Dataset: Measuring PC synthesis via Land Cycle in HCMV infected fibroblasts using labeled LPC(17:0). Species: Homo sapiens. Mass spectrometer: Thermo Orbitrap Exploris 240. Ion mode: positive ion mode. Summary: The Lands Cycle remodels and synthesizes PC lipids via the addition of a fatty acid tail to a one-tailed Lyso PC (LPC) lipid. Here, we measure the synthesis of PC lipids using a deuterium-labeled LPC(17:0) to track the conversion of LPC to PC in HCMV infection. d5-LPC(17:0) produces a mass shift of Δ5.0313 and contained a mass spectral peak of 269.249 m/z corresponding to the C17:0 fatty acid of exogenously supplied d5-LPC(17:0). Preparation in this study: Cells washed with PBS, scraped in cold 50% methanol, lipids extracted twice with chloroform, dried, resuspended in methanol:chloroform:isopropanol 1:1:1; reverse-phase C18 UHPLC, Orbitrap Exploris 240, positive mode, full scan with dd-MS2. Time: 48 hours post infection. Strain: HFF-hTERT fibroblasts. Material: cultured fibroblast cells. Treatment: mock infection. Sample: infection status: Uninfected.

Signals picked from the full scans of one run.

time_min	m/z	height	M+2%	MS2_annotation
7.50	818.5658	9.8e5	-
7.50	1337.8662	8.8e5	-
7.51	789.6145	7.7e6	11
7.51	766.5736	1.4e6	-
7.51	824.6033	8.2e5	-
7.51	780.5892	7.4e5	-
7.51	1120.7715	6.7e5	-
7.51	1142.7520	6.6e5	-
7.53	546.5242	6.3e5	-
7.54	766.5344	5.0e6	-
7.54	603.5343	8.9e5	-
7.54	788.5168	7.1e5	-
7.55	744.5532	2.2e7	-
7.55	745.6212	4.2e6	13	C42H85N2O6P [M+H]+
7.55	799.5428	7.1e5	-
7.55	1520.1615	6.4e5	53
7.56	760.5838	3.5e8	13
7.56	765.6150	1.4e8	11
7.56	782.5658	1.5e7	-	C42H82NNaO8P+
7.56	540.5347	6.4e6	-
7.56	764.6092	5.8e6	-
7.56	822.5999	3.2e6	-	C47H85NO8P+
7.56	792.5526	3.0e6	-
7.56	827.6313	2.7e6	-
7.56	814.5344	9.7e5	-
7.56	562.5163	7.9e5	-
7.56	783.0675	7.6e5	-
7.56	742.5741	6.7e5	-
7.58	850.5526	1.4e6	-
7.58	714.5423	1.2e6	-
7.58	522.5238	6.5e5	-
7.59	762.5422	6.3e6	12
7.59	792.5892	1.3e6	-
7.59	776.5576	9.4e5	-
7.60	768.5524	1.8e7	9
7.60	790.5344	3.9e6	-
7.60	784.5241	2.0e6	-
7.60	798.5394	1.4e6	-
7.60	706.5737	1.1e6	-
7.60	812.5162	8.4e5	-
7.60	764.5963	8.2e5	-
7.62	818.6046	8.2e5	-
7.63	552.5348	3.4e6	-
7.63	574.5165	1.6e6	-
7.63	731.5771	1.1e6	-
7.64	534.5242	9.1e6	6	C35H68NO2+
7.64	738.5425	8.9e6	9	C42H77NO7P+
7.64	653.6551	8.9e5	-
7.66	824.5552	9.3e5	-
7.67	786.5993	1.8e8	13	PC 36:2, C44H84NO8P [M+H]+
7.67	732.5531	3.9e7	7
7.67	791.6307	2.8e7	13
7.67	737.5845	9.8e6	7
7.67	808.5816	8.5e6	-
7.67	754.5347	6.3e6	-	C40H78NNaO8P+
7.67	756.5531	6.2e6	-
7.67	730.5738	2.3e6	-
7.67	778.5350	1.4e6	-
7.67	1130.7526	1.2e6	-
7.67	776.5164	1.2e6	-
7.67	1464.0995	9.2e5	58
7.67	1493.1322	7.7e5	-
7.67	876.5682	6.4e5	-
7.68	748.5842	3.8e7	11
7.68	753.6155	1.5e7	12
7.68	810.5996	1.5e7	15	C46H85NO8P+
7.68	764.6386	1.1e7	13
7.68	834.5995	3.1e6	-	PC 40:6, C48H84NO8P [M+H]+
7.68	1108.7707	1.9e6	28
7.68	591.5343	1.7e6	-
7.68	1486.0819	8.3e5	-
7.68	769.5927	7.1e5	-
7.70	537.5351	1.8e7	7
7.70	638.6553	3.8e6	-
7.70	794.6046	3.0e6	-	PC O-38:5, C46H84NO7P [M+H]+
7.70	624.6395	1.3e6	-
7.71	798.5997	1.4e7	-	C45H84NO8P [M+H]+
7.71	732.5895	5.5e6	-
7.71	610.1836	5.0e6	28
7.71	726.5425	4.5e6	-
7.71	815.6310	2.7e6	-
7.71	748.5246	1.2e6	-
7.71	426.3657	1.1e6	-
7.72	614.5349	1.4e7	9
7.72	698.6285	8.8e6	9
7.72	1134.7861	5.8e6	27
7.72	1156.7677	5.0e6	30
7.72	619.4902	2.8e6	7
7.72	684.6128	1.7e6	-
7.72	809.6517	1.2e6	-
7.72	635.4642	8.4e5	-
7.72	641.5456	6.4e5	-
7.74	702.5424	6.2e6	10	C39H76NO7P [M+H]+
7.74	764.5580	3.3e6	-	C44H79NO7P+
7.74	453.3937	2.8e6	-	C28H53O4+
7.74	724.5245	2.2e6	-
7.75	799.6029	7.8e6	-
7.75	747.6369	5.1e6	12	C42H87N2O6P [M+H]+
7.75	733.5929	2.4e6	-
7.75	797.6513	1.2e6	-
7.76	803.6310	1.5e7	15
7.76	704.5595	7.7e5	-
7.78	796.5816	1.2e7	-
7.78	836.6150	2.5e6	15
7.78	817.5877	8.4e5	-
7.79	766.5744	1.1e6	-
7.79	1194.8164	1.0e6	-
7.79	780.5507	8.1e5	-
7.80	774.5995	2.1e8	14
7.80	779.6306	1.6e8	13
7.80	802.6175	4.4e6	-
7.80	759.6363	2.9e6	-	C43H88N2O6P+
7.80	864.5684	1.3e6	-
7.80	756.5894	8.2e5	-
7.80	655.6707	8.0e5	-
7.82	554.5504	1.0e7	5
7.82	728.5585	2.9e6	-
7.82	824.6155	2.7e6	-	C47H86NO8P [M+H]+
7.82	758.6050	1.9e6	-	C43H84NO7P [M+H]+
7.82	576.5322	1.5e6	-
7.82	829.6467	1.3e6	-
7.82	869.5999	1.2e6	-
7.82	750.5405	9.9e5	-
7.82	812.5555	9.4e5	-
7.82	536.5396	7.0e5	-
7.83	776.5578	2.4e6	-	C45H79NO7P+
7.83	798.5399	1.0e6	-
7.83	799.0967	6.9e5	-
7.84	670.5975	1.9e7	10
7.84	397.3312	9.9e6	-	C24H45O4+
7.84	656.5819	3.9e6	10
7.84	628.5505	2.8e6	10
7.84	1159.9283	1.4e6	-
7.84	613.5145	9.8e5	-
7.86	586.5038	3.2e7	8	C34H68NO6+
7.86	425.3625	1.1e7	4	C26H49O4+
7.86	591.4591	9.5e6	8
7.86	369.2998	2.2e6	-
7.86	607.4331	2.1e6	-
7.86	668.5815	8.9e5	-
7.86	569.4770	6.9e5	-
7.87	1361.8642	6.3e5	32
7.88	752.5580	6.0e6	11
7.88	548.5399	3.9e6	-	Cer 36:1;O2, C36H71NO3 [M+H-H2O]+
7.88	720.5898	2.7e6	14
7.88	782.6047	1.7e6	-
7.88	566.5503	1.4e6	-
7.88	1122.7858	1.3e6	-
7.88	588.5320	7.8e5	-
7.88	1136.8016	7.5e5	25
7.89	746.5688	2.5e7	-
7.89	812.6154	1.1e7	14	PC 38:3, C46H86NO8P [M+H]+
7.89	770.5686	1.0e7	-	C43H81NO8P+
7.89	785.6517	5.9e6	15	C45H90N2O6P+
7.89	744.5896	4.6e6	-
7.89	817.6466	2.8e6	-
7.89	792.5503	2.5e6	-
7.89	814.5316	9.2e5	-
7.89	1144.7680	7.9e5	-
7.91	800.6153	1.9e7	-
7.91	768.5505	5.9e6	-
7.91	768.6347	5.2e6	-
7.91	806.6501	3.8e6	9
7.91	790.5318	1.2e6	-
7.91	605.5499	9.7e5	-
7.91	830.6495	7.9e5	-
7.92	764.6068	2.0e6	-
7.92	662.6077	1.7e6	-	C42H80NO4+
7.93	740.5583	2.2e6	-	C42H79NO7P+
7.93	770.6050	1.8e6	-
7.93	972.7329	1.2e6	-
7.93	1148.8018	8.8e5	30
7.93	994.7147	8.4e5	-
7.93	1170.7839	6.8e5	-
7.95	767.6315	9.6e6	-
7.95	805.6467	8.1e6	-
7.96	762.6004	1.3e7	-	C42H84NO8P [M+H]+
7.96	716.5582	2.6e6	-	C40H78NO7P [M+H]+
7.96	738.5403	1.3e6	-	C40H78NNaO7P+
7.96	769.6376	1.2e6	-
7.96	778.5739	9.2e5	-
7.96	800.5553	6.4e5	-
7.99	746.6053	8.9e6	12
8.00	761.6523	1.6e6	15	C43H90N2O6P+
8.00	833.6495	1.1e6	-	C47H91N2NaO6P+
8.02	811.6675	9.4e6	13	SM 42:3;O2, C47H91N2O6P [M+H]+
8.02	784.5836	3.3e6	-
8.02	796.6205	1.7e6	-
8.02	818.6498	1.3e6	-
8.03	532.4393	8.8e5	-
8.03	515.4125	8.7e5	-
8.03	806.5661	8.1e5	-
8.03	616.5326	7.7e5	-
8.04	838.6308	2.2e6	20
8.06	568.5661	2.4e6	-	Cer 36:0;O2, C36H73NO3 [M+H]+
8.06	773.6241	1.3e6	-
8.06	878.5844	7.5e5	-
8.07	776.5559	8.3e5	-
8.08	810.5976	4.6e6	-	C44H86NNaO8P+
8.08	754.5737	1.8e6	-	C43H81NO7P+
